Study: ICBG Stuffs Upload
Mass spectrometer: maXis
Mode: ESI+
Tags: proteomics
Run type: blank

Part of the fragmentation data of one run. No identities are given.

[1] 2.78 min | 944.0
944.1 <72> / 944.0 <48> / 944.0 <100> / 943.8 <23> / 888.6 <20> / 812.1 <16> / 736.0 <11> / 734.0 <5> / 712.6 <27>

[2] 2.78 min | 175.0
175.0 <66> / 165.0 <29> / 159.0 <45> / 157.0 <100> / 143.0 <33> / 141.0 <27> / 139.0 <89> / 136.8 <26> / 134.9 <25> / 134.1 <34> /
130.0 <28> / 126.0 <25> / 125.5 <28> / 123.0 <24> / 121.8 <24> / 120.9 <36> / 115.3 <32> / 112.6 <25> / 98.3 <24> / 95.5 <28> /
89.9 <32> / 60.3 <25>

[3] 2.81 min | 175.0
175.0 <100> / 170.1 <23> / 159.7 <18> / 158.1 <17> / 157.0 <41> / 156.7 <20> / 155.0 <17> / 151.0 <19> / 146.1 <17> / 143.0 <25> /
141.0 <21> / 140.0 <35> / 139.0 <66> / 137.0 <22> / 134.0 <24> / 125.4 <17> / 123.0 <18> / 120.9 <19> / 107.0 <24> / 98.0 <19> /
87.5 <19> / 64.5 <17>

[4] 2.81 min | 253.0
253.0 <39> / 235.9 <29> / 235.0 <100> / 230.9 <20> / 218.9 <21> / 216.9 <63> / 213.9 <19> / 210.9 <23> / 205.4 <27> / 201.9 <19> /
200.9 <27> / 199.9 <20> / 198.9 <40> / 198.9 <20> / 186.5 <21> / 180.9 <48> / 176.9 <19> / 171.0 <19> / 132.6 <25> / 85.0 <19> /
47.9 <19> / 45.6 <19>

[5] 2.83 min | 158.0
154.9 <25> / 153.0 <22> / 144.0 <32> / 143.5 <55> / 143.0 <100> / 138.9 <46> / 136.0 <28> / 134.9 <27> / 134.0 <96> / 127.0 <30> /
126.0 <26> / 125.5 <40> / 125.0 <47> / 116.0 <31> / 108.5 <30> / 107.0 <26> / 99.0 <31> / 98.0 <25> / 97.5 <25> / 87.5 <27> /
51.3 <27> / 48.2 <24>

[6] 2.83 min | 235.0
235.0 <31> / 235.0 <100> / 230.9 <33> / 223.0 <38> / 217.0 <30> / 216.9 <95> / 212.9 <36> / 211.9 <36> / 199.0 <34> / 198.9 <36> /
183.9 <28> / 182.0 <30> / 180.9 <34> / 168.9 <30> / 165.9 <38> / 164.6 <30> / 157.0 <30> / 149.9 <30> / 106.3 <33> / 105.5 <30> /
101.0 <41> / 93.0 <30>

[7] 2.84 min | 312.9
294.9 <100> / 276.9 <77> / 271.4 <43> / 270.9 <62> / 268.9 <49> / 255.9 <52> / 238.5 <47> / 235.0 <42> / 230.9 <42> / 223.5 <50> /
221.9 <51> / 221.3 <51> / 213.9 <54> / 210.9 <42> / 202.9 <50> / 183.0 <56> / 175.0 <51> / 149.1 <56> / 140.1 <47> / 134.9 <55> /
123.2 <43> / 106.2 <49>

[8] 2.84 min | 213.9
210.0 <36> / 182.0 <30> / 180.0 <32> / 173.0 <26> / 171.0 <30> / 157.0 <26> / 156.0 <30> / 155.0 <35> / 144.0 <41> / 143.0 <28> /
137.1 <28> / 136.0 <28> / 134.0 <35> / 130.9 <25> / 125.0 <37> / 116.1 <23> / 116.0 <100> / 108.0 <23> / 98.8 <23> / 97.0 <38> /
93.4 <31> / 57.5 <25>

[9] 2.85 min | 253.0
253.0 <91> / 237.0 <36> / 236.0 <45> / 234.9 <87> / 234.4 <40> / 232.9 <31> / 231.9 <36> / 218.9 <46> / 217.9 <56> / 216.9 <100> /
201.0 <45> / 199.9 <34> / 198.9 <64> / 186.9 <31> / 183.9 <33> / 177.0 <32> / 167.9 <33> / 150.9 <33> / 141.0 <39> / 136.0 <31> /
132.9 <31> / 59.9 <38>

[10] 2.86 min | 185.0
164.0 <29> / 157.0 <52> / 155.0 <39> / 143.0 <38> / 142.0 <24> / 139.0 <25> / 138.0 <35> / 135.5 <40> / 134.0 <98> / 133.0 <27> /
126.0 <44> / 125.5 <29> / 125.0 <100> / 121.0 <25> / 118.0 <38> / 117.0 <24> / 116.0 <62> / 107.0 <73> / 100.9 <31> / 98.0 <43> /
97.5 <23> / 52.5 <19>

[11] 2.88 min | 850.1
808.0 <59> / 808.0 <100> / 766.6 <26> / 755.7 <31> / 697.7 <28> / 680.3 <26> / 678.0 <40> / 677.0 <30> / 676.0 <26> / 670.0 <30> /
656.0 <28> / 638.4 <47> / 593.1 <23> / 483.8 <33> / 359.9 <24> / 349.1 <26> / 320.9 <23> / 269.7 <31> / 255.0 <37> / 154.0 <33> /
133.1 <29> / 85.5 <36>

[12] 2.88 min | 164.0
155.0 <23> / 153.0 <30> / 152.9 <25> / 143.6 <30> / 143.0 <100> / 135.9 <43> / 135.0 <40> / 134.9 <28> / 134.5 <26> / 134.5 <34> /
134.0 <29> / 134.0 <34> / 132.0 <35> / 131.7 <47> / 125.5 <32> / 125.0 <34> / 125.0 <41> / 116.9 <46> / 116.0 <35> / 107.0 <34> /
98.0 <40> / 58.2 <22>

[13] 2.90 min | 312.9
312.9 <50> / 300.4 <47> / 294.9 <100> / 292.9 <41> / 277.9 <39> / 277.9 <39> / 276.9 <82> / 259.9 <42> / 244.9 <40> / 242.9 <35> /
227.9 <46> / 227.1 <53> / 225.0 <41> / 215.4 <36> / 209.9 <38> / 194.9 <43> / 190.1 <32> / 182.9 <41> / 174.5 <42> / 160.9 <37> /
140.3 <43> / 131.3 <37>

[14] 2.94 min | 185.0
175.0 <34> / 173.0 <43> / 164.0 <38> / 157.0 <30> / 155.9 <37> / 143.0 <89> / 139.0 <39> / 134.9 <40> / 134.5 <40> / 134.0 <100> /
125.0 <37> / 123.0 <30> / 121.0 <38> / 116.0 <41> / 114.0 <32> / 113.0 <35> / 107.0 <58> / 105.0 <32> / 98.0 <37> / 85.9 <40> /
81.5 <32> / 47.3 <40>

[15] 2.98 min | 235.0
235.0 <100> / 233.0 <51> / 225.4 <61> / 216.9 <92> / 214.4 <47> / 213.9 <63> / 205.0 <47> / 200.9 <49> / 199.9 <55> / 198.9 <98> /
198.2 <54> / 185.9 <52> / 183.9 <52> / 176.9 <59> / 168.0 <47> / 162.9 <54> / 162.0 <53> / 158.9 <60> / 157.0 <46> / 147.9 <47> /
144.0 <54> / 124.5 <45>

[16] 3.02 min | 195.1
189.0 <26> / 175.0 <100> / 173.0 <18> / 171.0 <20> / 171.0 <21> / 163.2 <6> / 162.1 <28> / 158.0 <24> / 157.0 <23> / 157.0 <38> /
157.0 <69> / 151.9 <24> / 139.0 <34> / 139.0 <46> / 136.9 <36> / 134.1 <29> / 128.3 <30> / 116.9 <55> / 96.8 <32> / 91.9 <26> /
63.4 <9> / 50.1 <33>

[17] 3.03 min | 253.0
253.0 <26> / 239.9 <16> / 236.9 <20> / 234.9 <100> / 234.9 <16> / 234.9 <15> / 217.9 <17> / 216.9 <66> / 213.9 <15> / 204.4 <14> /
198.9 <55> / 198.5 <22> / 191.9 <21> / 183.9 <21> / 171.5 <18> / 167.9 <17> / 165.0 <19> / 150.2 <15> / 149.6 <18> / 98.0 <18> /
61.7 <18> / 49.1 <15>

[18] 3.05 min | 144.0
139.0 <64> / 137.0 <27> / 134.9 <100> / 125.0 <48> / 124.9 <51> / 120.9 <32> / 116.0 <53> / 112.9 <50> / 107.0 <68>

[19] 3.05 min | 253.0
253.0 <50> / 249.9 <16> / 234.9 <100> / 228.5 <15> / 225.2 <17> / 222.9 <16> / 218.9 <16> / 216.9 <68> / 216.8 <17> / 208.9 <29> /
200.9 <16> / 198.9 <15> / 181.4 <22> / 180.9 <17> / 179.9 <15> / 178.9 <16> / 175.0 <16> / 173.7 <16> / 158.9 <15> / 156.3 <15> /
132.9 <27> / 63.3 <20>

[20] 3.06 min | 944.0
944.1 <21> / 944.0 <24> / 944.0 <100> / 940.1 <10> / 934.9 <11> / 922.0 <12> / 919.9 <2> / 917.2 <12> / 893.0 <15> / 808.7 <15> /
789.0 <14> / 761.6 <29> / 713.2 <19> / 709.8 <10> / 507.5 <13> / 396.7 <17> / 251.2 <17> / 105.2 <7>

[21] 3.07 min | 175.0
175.0 <100> / 158.0 <22> / 157.0 <45> / 155.0 <22> / 153.0 <24> / 142.0 <26> / 141.0 <18> / 141.0 <20> / 139.9 <21> / 139.0 <49> /
137.0 <22> / 134.1 <19> / 125.0 <24> / 120.9 <25> / 116.0 <26> / 115.1 <22> / 107.8 <22> / 107.0 <19> / 101.0 <25> / 89.0 <26> /
80.3 <18> / 60.1 <20>

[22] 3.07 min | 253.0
252.9 <19> / 236.9 <27> / 235.9 <19> / 234.9 <100> / 218.9 <16> / 216.9 <24> / 216.9 <16> / 216.7 <20> / 213.9 <17> / 202.9 <19> /
200.9 <17> / 199.9 <39> / 198.9 <50> / 184.9 <16> / 184.0 <17> / 169.9 <19> / 167.4 <21> / 165.9 <17> / 153.9 <18> / 130.4 <18> /
118.0 <17> / 101.0 <18>

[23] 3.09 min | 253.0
253.0 <57> / 239.9 <34> / 238.9 <33> / 236.9 <49> / 235.0 <100> / 217.0 <26> / 216.9 <96> / 210.9 <30> / 200.9 <29> / 198.9 <41> /
186.9 <32> / 184.8 <32> / 179.4 <28> / 168.9 <49> / 164.9 <36> / 148.6 <26> / 133.9 <29> / 113.0 <31> / 104.5 <34> / 98.1 <30> /
97.6 <28> / 53.3 <26>

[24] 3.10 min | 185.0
185.0 <22> / 175.0 <20> / 168.9 <26> / 164.5 <21> / 157.0 <25> / 152.9 <27> / 152.6 <23> / 146.4 <20> / 146.0 <31> / 143.5 <30> /
141.0 <24> / 139.0 <30> / 135.0 <25> / 134.9 <23> / 134.0 <100> / 125.0 <29> / 118.9 <26> / 117.0 <27> / 116.0 <24> / 115.0 <28> /
106.5 <20> / 101.0 <21>

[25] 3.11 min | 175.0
175.0 <35> / 159.0 <26> / 159.0 <38> / 157.0 <100> / 151.2 <23> / 148.6 <41> / 143.9 <19> / 143.0 <80> / 141.9 <21> / 141.8 <38> /
138.9 <44> / 138.0 <37> / 134.0 <19> / 122.9 <66> / 121.7 <23> / 120.9 <35> / 118.6 <21> / 118.2 <29> / 114.0 <20> / 98.0 <47> /
90.9 <38> / 56.5 <25>

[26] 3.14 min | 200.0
196.9 <42> / 187.0 <48> / 187.0 <50> / 178.0 <50> / 177.5 <59> / 177.0 <87> / 175.0 <65> / 174.0 <52> / 169.0 <52> / 167.0 <42> /
158.0 <44> / 155.4 <51> / 141.0 <72> / 140.0 <44> / 139.0 <100> / 127.0 <50> / 122.8 <50> / 114.0 <42> / 108.8 <46> / 102.0 <48> /
94.0 <41> / 67.6 <42>

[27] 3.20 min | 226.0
208.1 <33> / 201.0 <41> / 196.9 <35> / 191.9 <44> / 175.0 <42> / 175.0 <55> / 167.0 <29> / 164.9 <43> / 161.0 <29> / 157.0 <100> /
141.0 <29> / 141.0 <40> / 139.0 <40> / 138.5 <53> / 121.0 <85> / 118.9 <31> / 117.0 <29> / 116.9 <36> / 105.0 <73> / 90.4 <33> /
56.7 <45> / 53.9 <42>

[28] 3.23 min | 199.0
198.9 <24> / 195.0 <25> / 179.0 <27> / 177.0 <20> / 177.0 <25> / 176.0 <21> / 175.1 <22> / 175.0 <74> / 173.0 <24> / 172.0 <23> /
159.0 <41> / 158.0 <24> / 157.0 <100> / 149.0 <21> / 141.0 <42> / 139.0 <71> / 135.6 <19> / 122.9 <21> / 121.0 <23> / 117.5 <25> /
96.9 <23> / 73.8 <19>

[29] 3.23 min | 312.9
312.9 <28> / 312.9 <28> / 294.9 <100> / 291.9 <38> / 290.9 <39> / 281.9 <22> / 278.9 <22> / 277.9 <22> / 276.9 <23> / 276.9 <49> /
268.9 <22> / 260.9 <22> / 259.9 <21> / 258.9 <34> / 249.1 <22> / 232.0 <22> / 218.9 <20> / 218.6 <26> / 210.9 <24> / 174.9 <21> /
143.0 <28> / 102.0 <20>

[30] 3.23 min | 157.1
154.0 <34> / 153.0 <48> / 143.0 <38> / 139.8 <5> / 134.9 <30> / 134.0 <100> / 130.1 <22> / 125.0 <41> / 116.9 <28> / 116.0 <28> /
116.0 <67> / 108.4 <13> / 108.0 <34> / 107.0 <35> / 105.4 <24> / 99.2 <18> / 98.0 <29> / 94.2 <36> / 89.0 <41> / 48.7 <35>

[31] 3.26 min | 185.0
185.0 <34> / 177.0 <36> / 164.0 <39> / 148.9 <31> / 143.5 <32> / 143.0 <58> / 141.0 <31> / 137.0 <35> / 134.5 <35> / 134.0 <29> /
134.0 <100> / 132.0 <35> / 131.0 <30> / 120.9 <29> / 116.0 <45> / 116.0 <35> / 107.0 <31> / 104.1 <39> / 101.0 <38> / 99.0 <36> /
95.1 <29> / 89.0 <34>

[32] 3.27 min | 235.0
234.9 <100> / 217.9 <25> / 216.9 <40> / 203.7 <27> / 200.9 <23> / 199.9 <32> / 198.9 <32> / 198.5 <35> / 188.9 <23> / 186.9 <24> /
185.0 <33> / 184.9 <27> / 180.9 <25> / 175.0 <25> / 169.0 <31> / 153.0 <28> / 134.9 <33> / 132.9 <27> / 130.0 <39> / 129.0 <28> /
123.0 <23> / 84.4 <27>

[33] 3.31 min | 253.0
239.9 <18> / 234.9 <100> / 230.9 <19> / 216.9 <36> / 199.9 <20> / 198.9 <57> / 196.9 <19> / 195.2 <19> / 190.9 <20> / 185.9 <18> /
184.5 <23> / 179.8 <21> / 160.0 <23> / 159.0 <21> / 158.9 <25> / 153.0 <19> / 150.9 <24> / 146.0 <21> / 134.9 <28> / 132.9 <21> /
89.7 <18> / 51.9 <23>

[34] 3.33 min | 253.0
253.0 <70> / 248.9 <29> / 236.9 <42> / 234.9 <100> / 230.9 <26> / 219.9 <22> / 216.9 <54> / 216.3 <22> / 210.5 <23> / 201.9 <27> /
200.9 <24> / 198.9 <42> / 190.4 <34> / 180.9 <24> / 175.0 <28> / 156.0 <28> / 153.0 <26> / 132.8 <23> / 117.0 <31> / 89.0 <27> /
85.1 <23> / 50.5 <26>

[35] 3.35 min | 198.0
195.0 <35> / 194.0 <30> / 192.0 <28> / 177.0 <46> / 175.0 <90> / 168.4 <31> / 166.1 <27> / 164.5 <28> / 159.0 <45> / 157.0 <100> /
155.0 <30> / 139.0 <29> / 135.4 <34> / 135.0 <26> / 134.9 <28> / 131.0 <25> / 124.0 <26> / 122.9 <34> / 121.0 <24> / 116.0 <26> /
97.0 <25> / 72.6 <32>

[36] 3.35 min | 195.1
194.9 <31> / 194.9 <31> / 177.9 <38> / 177.4 <14> / 176.0 <35> / 175.0 <100> / 174.9 <25> / 171.0 <26> / 168.9 <21> / 157.0 <37> /
157.0 <63> / 143.9 <35> / 140.1 <16> / 139.0 <52> / 138.4 <30> / 134.9 <33> / 121.3 <27> / 121.0 <36> / 116.9 <29> / 111.0 <31> /
57.3 <30>

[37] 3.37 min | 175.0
175.0 <100> / 168.9 <30> / 164.0 <33> / 159.1 <22> / 159.0 <50> / 158.0 <23> / 157.0 <48> / 141.0 <26> / 139.0 <56> / 135.0 <30> /
134.0 <30> / 132.0 <22> / 127.0 <39> / 125.0 <34> / 123.0 <35> / 120.9 <37> / 119.4 <26> / 107.0 <33> / 81.7 <30> / 75.7 <26> /
70.6 <25> / 51.5 <26>

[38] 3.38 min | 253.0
236.9 <17> / 234.9 <100> / 230.9 <18> / 218.9 <19> / 216.9 <18> / 213.9 <13> / 212.6 <14> / 204.9 <13> / 203.9 <13> / 198.9 <37> /
191.9 <13> / 185.5 <14> / 184.9 <16> / 179.4 <17> / 171.1 <15> / 168.6 <16> / 167.9 <13> / 156.9 <15> / 153.0 <13> / 142.4 <17> /
134.9 <14> / 71.3 <16>

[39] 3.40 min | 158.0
158.0 <9> / 150.9 <31> / 144.0 <28> / 143.5 <26> / 143.0 <44> / 140.0 <27> / 135.0 <36> / 134.9 <37> / 134.5 <31> / 134.0 <100> /
125.0 <31> / 118.0 <29> / 117.0 <30> / 116.9 <44> / 116.0 <25> / 111.3 <41> / 107.0 <36> / 98.5 <25> / 98.0 <39> / 97.5 <16> /
90.0 <35>

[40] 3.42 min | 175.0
175.0 <57> / 175.0 <100> / 169.5 <24> / 158.0 <40> / 157.0 <73> / 154.0 <35> / 153.0 <43> / 145.9 <25> / 143.0 <26> / 141.0 <29> /
138.9 <79> / 134.7 <31> / 134.0 <33> / 126.0 <29> / 125.0 <27> / 121.0 <27> / 116.9 <26> / 98.0 <23> / 95.2 <24> / 84.9 <24> /
63.5 <24> / 49.9 <24>

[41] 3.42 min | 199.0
195.0 <59> / 193.0 <45> / 177.0 <100> / 176.0 <45> / 175.0 <68> / 159.0 <49> / 157.0 <71> / 157.0 <61> / 153.5 <46> / 149.0 <45> /
143.9 <58> / 141.0 <40> / 139.0 <71> / 134.9 <43> / 125.4 <41> / 123.0 <42> / 116.0 <42> / 107.0 <49> / 99.0 <49> / 61.8 <52> /
49.6 <44> / 46.1 <47>

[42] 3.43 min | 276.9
260.4 <32> / 258.0 <39> / 254.9 <34> / 252.9 <34> / 248.9 <38> / 234.9 <100> / 234.4 <35> / 218.9 <34> / 218.1 <37> / 216.9 <34> /
212.9 <39> / 209.0 <40> / 199.9 <39> / 188.8 <41> / 183.9 <33> / 180.9 <32> / 171.0 <32> / 147.1 <46> / 134.9 <51> / 114.0 <38> /
98.0 <45> / 88.8 <35>

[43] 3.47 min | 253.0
253.0 <50> / 237.9 <21> / 236.9 <19> / 234.9 <100> / 219.9 <18> / 218.9 <19> / 216.9 <67> / 202.9 <16> / 198.9 <36> / 184.9 <21> /
181.9 <16> / 180.9 <19> / 173.0 <18> / 164.0 <16> / 150.9 <16> / 148.1 <17> / 130.9 <16> / 130.0 <18> / 124.0 <17> / 123.7 <16> /
100.6 <15> / 93.6 <16>

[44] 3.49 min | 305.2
305.2 <100> / 290.9 <22> / 270.9 <23> / 263.9 <69> / 253.0 <22> / 250.9 <32> / 246.9 <23> / 245.9 <23> / 241.9 <34> / 235.0 <22> /
231.4 <30> / 227.9 <39> / 212.9 <27> / 203.9 <22> / 203.1 <24> / 198.9 <30> / 176.0 <26> / 171.0 <25> / 162.9 <31> / 152.9 <23> /
86.8 <25> / 72.5 <31>

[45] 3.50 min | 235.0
235.0 <95> / 224.9 <59> / 218.9 <43> / 218.9 <57> / 208.9 <100> / 206.9 <49> / 200.9 <89> / 192.4 <52> / 186.9 <47> / 181.0 <49> /
180.9 <48> / 164.8 <60> / 141.0 <57> / 136.3 <65> / 132.9 <50> / 125.0 <51> / 95.6 <43> / 88.9 <51> / 80.4 <55> / 62.0 <46> /
57.4 <67> / 55.5 <53>

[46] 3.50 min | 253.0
253.0 <38> / 235.0 <100> / 230.9 <15> / 221.4 <22> / 218.9 <24> / 217.9 <17> / 216.9 <16> / 208.2 <18> / 201.9 <25> / 200.9 <20> /
198.9 <42> / 173.0 <19> / 161.4 <18> / 153.1 <15> / 145.5 <16> / 144.2 <15> / 131.0 <16> / 129.8 <17> / 66.9 <16> / 61.3 <15> /
58.2 <16> / 54.4 <16>

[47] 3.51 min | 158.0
156.5 <28> / 155.5 <21> / 153.0 <16> / 148.5 <26> / 147.0 <28> / 143.5 <46> / 143.0 <100> / 142.1 <24> / 134.9 <28> / 134.0 <51> /
132.9 <22> / 125.0 <28> / 121.6 <30> / 120.9 <22> / 116.8 <27> / 116.5 <31> / 116.0 <29> / 115.0 <23> / 107.0 <36> / 98.0 <21> /
89.5 <23> / 89.0 <29>

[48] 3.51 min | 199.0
195.0 <22> / 177.0 <41> / 176.9 <23> / 175.0 <77> / 174.1 <27> / 161.9 <26> / 159.0 <52> / 157.0 <72> / 154.9 <20> / 144.0 <22> /
141.0 <48> / 140.0 <30> / 139.0 <100> / 138.9 <31> / 134.9 <23> / 122.9 <29> / 122.9 <23> / 121.0 <27> / 120.9 <20> / 116.7 <22> /
102.9 <26> / 73.1 <27>

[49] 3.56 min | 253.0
252.9 <37> / 240.9 <21> / 237.9 <28> / 236.9 <50> / 235.9 <38> / 234.9 <90> / 229.9 <26> / 225.0 <27> / 224.0 <32> / 218.9 <25> /
216.9 <61> / 213.0 <24> / 211.0 <31> / 200.9 <27> / 198.9 <100> / 177.4 <29> / 117.1 <22> / 116.9 <26> / 105.5 <23> / 79.5 <31> /
51.4 <23> / 45.3 <23>

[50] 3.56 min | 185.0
175.0 <30> / 167.1 <27> / 164.0 <23> / 162.0 <26> / 161.0 <20> / 155.0 <21> / 143.0 <34> / 141.0 <22> / 140.0 <23> / 139.0 <23> /
138.0 <24> / 134.9 <19> / 134.5 <22> / 134.0 <100> / 122.7 <21> / 121.7 <27> / 116.9 <20> / 116.0 <17> / 116.0 <28> / 114.0 <17> /
90.0 <26> / 64.6 <17>

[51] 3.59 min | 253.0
253.0 <40> / 240.7 <20> / 237.0 <20> / 235.9 <17> / 234.9 <100> / 230.9 <22> / 217.9 <21> / 216.9 <41> / 201.9 <16> / 200.9 <34> /
198.9 <47> / 188.0 <21> / 185.9 <23> / 183.9 <21> / 176.9 <19> / 176.9 <20> / 163.9 <17> / 130.0 <21> / 106.5 <17> / 78.0 <18> /
56.3 <17> / 45.5 <18>

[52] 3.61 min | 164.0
155.0 <42> / 152.9 <19> / 151.0 <51> / 149.0 <25> / 143.5 <7> / 143.0 <41> / 136.6 <6> / 134.9 <33> / 134.5 <14> / 134.0 <45> /
125.5 <47> / 123.0 <31> / 116.9 <48> / 116.0 <45> / 98.0 <100> / 70.5 <37>

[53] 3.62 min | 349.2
349.2 <100> / 341.3 <19> / 329.8 <19> / 297.9 <23> / 290.9 <21> / 283.9 <21> / 277.0 <28> / 270.9 <27> / 270.9 <21> / 269.9 <25> /
267.9 <26> / 260.9 <21> / 249.9 <19> / 211.1 <24> / 208.2 <19> / 190.9 <19> / 173.1 <22> / 171.0 <19> / 168.7 <24> / 110.3 <21> /
106.2 <23> / 98.0 <19>

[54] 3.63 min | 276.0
266.9 <19> / 260.0 <20> / 248.9 <18> / 242.9 <19> / 237.0 <23> / 236.0 <24> / 235.0 <100> / 213.9 <17> / 213.4 <19> / 205.9 <25> /
183.9 <17> / 182.9 <21> / 171.9 <19> / 168.9 <28> / 165.9 <22> / 164.9 <19> / 149.1 <22> / 134.9 <22> / 130.1 <18> / 99.2 <17> /
69.6 <19> / 64.6 <22>

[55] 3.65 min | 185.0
175.0 <27> / 158.0 <23> / 157.0 <25> / 143.5 <26> / 143.0 <100> / 142.0 <23> / 139.0 <34> / 135.0 <41> / 134.9 <27> / 134.0 <28> /
134.0 <69> / 128.9 <22> / 126.9 <22> / 126.0 <47> / 125.5 <32> / 125.0 <25> / 121.0 <34> / 116.0 <22> / 108.0 <28> / 105.0 <59> /
101.0 <26> / 98.0 <24>

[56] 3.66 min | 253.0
252.9 <56> / 235.9 <34> / 235.0 <36> / 234.9 <100> / 230.9 <34> / 223.4 <35> / 218.7 <32> / 216.9 <82> / 212.9 <40> / 200.8 <37> /
199.9 <36> / 198.9 <55> / 195.9 <32> / 185.0 <31> / 175.0 <35> / 169.0 <32> / 158.0 <31> / 157.0 <32> / 149.9 <55> / 109.7 <33> /
92.2 <32> / 91.1 <44>

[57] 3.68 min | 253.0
253.0 <31> / 237.0 <18> / 236.9 <28> / 234.9 <100> / 232.9 <17> / 216.9 <21> / 214.9 <17> / 199.4 <18> / 198.9 <60> / 189.0 <17> /
182.9 <20> / 182.0 <15> / 180.9 <28> / 179.9 <22> / 177.4 <15> / 157.2 <15> / 152.9 <15> / 138.0 <22> / 135.9 <16> / 135.1 <16> /
129.0 <17> / 110.1 <16>

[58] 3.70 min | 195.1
193.0 <26> / 178.7 <18> / 175.7 <18> / 175.0 <100> / 171.0 <52> / 170.9 <24> / 169.1 <50> / 157.0 <87> / 155.0 <42> / 152.9 <40> /
141.0 <22> / 139.0 <39> / 139.0 <33> / 138.9 <77> / 132.9 <40> / 125.0 <43> / 121.0 <98> / 119.4 <35> / 114.4 <68> / 74.7 <33> /
56.3 <22> / 54.5 <45>

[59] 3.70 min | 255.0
252.9 <40> / 237.0 <38> / 236.0 <24> / 234.9 <63> / 223.9 <31> / 217.0 <25> / 216.9 <100> / 216.4 <26> / 208.9 <26> / 199.9 <25> /
198.9 <94> / 191.7 <30> / 185.9 <26> / 180.9 <26> / 178.9 <28> / 168.9 <53> / 158.9 <24> / 157.0 <26> / 156.9 <26> / 150.9 <29> /
105.9 <26> / 99.8 <23>

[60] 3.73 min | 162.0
143.0 <5> / 138.0 <34> / 134.3 <14> / 134.1 <5> / 134.0 <100> / 133.9 <16> / 125.0 <36> / 116.9 <19> / 108.0 <21> / 107.0 <6> /
98.5 <31> / 67.5 <43> / 46.4 <46>

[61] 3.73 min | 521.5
502.8 <93> / 454.0 <72> / 444.0 <83> / 434.9 <75> / 407.4 <83> / 380.9 <90> / 342.9 <77> / 340.7 <75> / 330.5 <100> / 329.5 <73> /
321.9 <78> / 313.5 <82> / 312.5 <75> / 303.5 <78> / 282.9 <73> / 253.0 <87> / 246.9 <73> / 213.6 <67> / 189.0 <72> / 135.0 <68> /
111.2 <100> / 51.0 <68>

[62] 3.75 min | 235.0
234.9 <100> / 218.9 <33> / 217.9 <33> / 216.9 <34> / 204.9 <28> / 199.9 <26> / 198.9 <49> / 182.6 <27> / 180.9 <28> / 178.9 <30> /
170.9 <42> / 170.9 <29> / 167.9 <30> / 164.9 <29> / 160.0 <30> / 158.9 <30> / 143.0 <34> / 132.9 <29> / 124.8 <82> / 122.1 <38> /
107.5 <38> / 46.9 <25>

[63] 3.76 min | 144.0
134.9 <45> / 134.0 <100> / 131.9 <40> / 125.0 <36> / 124.3 <42> / 122.0 <16> / 116.9 <48> / 99.9 <24> / 98.0 <24> / 98.0 <24> /
98.0 <54> / 98.0 <50> / 57.5 <37>
